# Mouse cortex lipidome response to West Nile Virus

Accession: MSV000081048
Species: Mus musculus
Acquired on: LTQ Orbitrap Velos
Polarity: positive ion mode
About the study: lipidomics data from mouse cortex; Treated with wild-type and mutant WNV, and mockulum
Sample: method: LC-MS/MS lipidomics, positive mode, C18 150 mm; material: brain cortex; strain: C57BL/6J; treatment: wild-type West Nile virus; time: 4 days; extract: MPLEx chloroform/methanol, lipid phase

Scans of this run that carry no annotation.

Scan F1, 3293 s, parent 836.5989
184.0728=100
185.0765=25
186.0771=16
653.5436=6

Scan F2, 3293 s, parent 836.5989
653.6292=100
652.6132=12
184.0206=12
651.6409=6

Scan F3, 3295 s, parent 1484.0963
760.6770=100
749.5459=13
762.5455=11
750.7419=11
792.4149=11
1440.9082=10
734.5989=8
775.7161=7
552.5039=6
551.8320=6
735.7942=5

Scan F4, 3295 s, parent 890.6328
808.6870=100
651.6316=94
749.6057=76
847.5863=57
705.6747=27
292.1952=20
767.8018=11
604.6997=9
805.6575=7
595.4796=6
483.3279=6
402.2602=5
599.6180=4

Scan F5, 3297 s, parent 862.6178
184.0585=100
775.5614=24
677.6213=24
764.6292=16
185.0398=13
651.6290=11
655.7745=10
186.0253=7
759.0028=6
212.0570=5
534.9815=5

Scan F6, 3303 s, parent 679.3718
291.2400=100
423.2924=86
341.2899=55
294.3072=21

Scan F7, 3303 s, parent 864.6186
184.0727=100
262.0495=21
185.0764=18
186.0765=13
146.9813=10
207.9977=10
398.3664=6
500.9320=6
781.6713=6
280.1009=6
679.5517=6
99.0281=5
669.4152=5
111.0235=5
547.7062=5
707.0651=5
703.5394=5
95.0150=5

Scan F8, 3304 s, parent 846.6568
766.8264=100
604.7267=41
828.6565=13
484.5207=11
548.4534=10
591.5364=10
748.2858=9
564.6913=9
605.4442=8
775.7791=7
788.6306=6
684.6025=5
449.4970=5

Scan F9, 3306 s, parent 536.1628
299.0614=100
281.0509=67
149.0448=58
415.0363=37
344.9763=28
167.0553=16
359.0282=16
221.0842=12
223.0634=11
341.0175=9
239.0948=6
225.0428=5
326.9654=5

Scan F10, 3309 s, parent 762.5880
184.0289=100
185.1163=33
378.3409=12
744.8812=10
166.0815=6

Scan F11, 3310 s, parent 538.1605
149.0446=100
301.0582=97
299.0611=84
283.0479=67
281.0505=60
417.0340=51
346.9733=43
300.0616=40
282.0508=28
167.0550=28
151.0412=27
361.0253=20
344.9753=17
221.0839=13
223.0657=12
345.9757=12
150.0433=11
343.0147=11
416.0363=8
359.0273=8
225.0468=7
169.0517=6
328.9626=6
415.0345=6
239.0945=6
341.0170=5
168.0547=5
224.0635=4

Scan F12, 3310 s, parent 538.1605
521.1036=100
505.0771=38
283.0808=10
281.0129=6
282.0951=4

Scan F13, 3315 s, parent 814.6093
184.0728=100
185.0765=40
186.0772=38
187.0806=8

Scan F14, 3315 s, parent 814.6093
183.9972=100
185.1141=41
186.0260=38
528.5723=7
187.0869=6

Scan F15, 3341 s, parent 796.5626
184.0728=100
264.2679=40
655.5458=15
252.2677=8
146.9819=4
95.0853=4

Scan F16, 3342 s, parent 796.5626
616.6805=100
634.7019=56
655.6946=26
654.8727=11
653.6855=6
618.8065=6
604.7826=4

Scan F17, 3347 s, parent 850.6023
792.5854=100
537.3035=32
605.6223=28
832.8906=24
807.6431=13
441.4524=12
833.7047=10
221.0006=10
727.7574=7
184.0909=5

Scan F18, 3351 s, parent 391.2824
373.0844=100
149.0381=80
317.3820=51
261.2249=29
113.1407=20
373.7348=9

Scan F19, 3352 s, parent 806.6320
184.0965=100
651.6186=44
626.6293=31
522.4473=9
747.4756=8
644.6531=7
264.7307=5
531.5048=5
540.8723=5
750.4980=5
694.8088=4
788.6588=4
565.0525=4

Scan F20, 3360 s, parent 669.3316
652.2596=100
295.2509=80
339.9500=25
277.2374=9
650.7240=4

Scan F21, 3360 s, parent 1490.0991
604.5753=100
745.6012=75
603.6006=69
744.6099=48
605.5483=43
746.6099=38

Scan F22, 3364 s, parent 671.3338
654.3478=100
295.2838=57
297.3443=24
653.6235=21
342.0536=12
340.0834=8
341.0640=7
277.3376=7

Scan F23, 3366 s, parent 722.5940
183.9898=100
185.0431=22
186.0457=8

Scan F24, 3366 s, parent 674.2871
674.2874=100
603.5152=13
438.2887=6
318.9087=5
574.7148=5
460.3478=5
562.5504=5
217.2719=5
308.3062=4

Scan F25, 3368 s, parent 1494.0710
720.6277=100
774.6356=76
734.5737=21
788.6986=15
721.5592=13
957.7390=13
775.6729=10
760.6262=9
1435.2804=8

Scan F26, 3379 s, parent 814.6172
184.0155=100
771.5909=24
185.1255=23
673.6112=14
186.0419=8

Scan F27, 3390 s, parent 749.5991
184.0728=100
185.0765=28
186.0771=20

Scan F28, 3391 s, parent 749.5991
183.9902=100
185.0164=28
186.0660=20
364.2537=15
365.3756=9
386.3510=7
731.6884=5
385.3181=4

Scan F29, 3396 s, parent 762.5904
183.9869=100
185.0986=15
186.1223=6

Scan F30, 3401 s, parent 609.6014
551.6020=100
591.5822=26
537.4944=20
535.6716=12
281.1825=11
389.0884=10
307.2332=9
439.2388=8
367.3347=8
435.7981=7
592.5104=7
342.2556=7
279.3455=7
263.3024=7
187.1257=6
465.5610=6
451.1025=5
496.4092=5
519.5789=5
511.4590=4
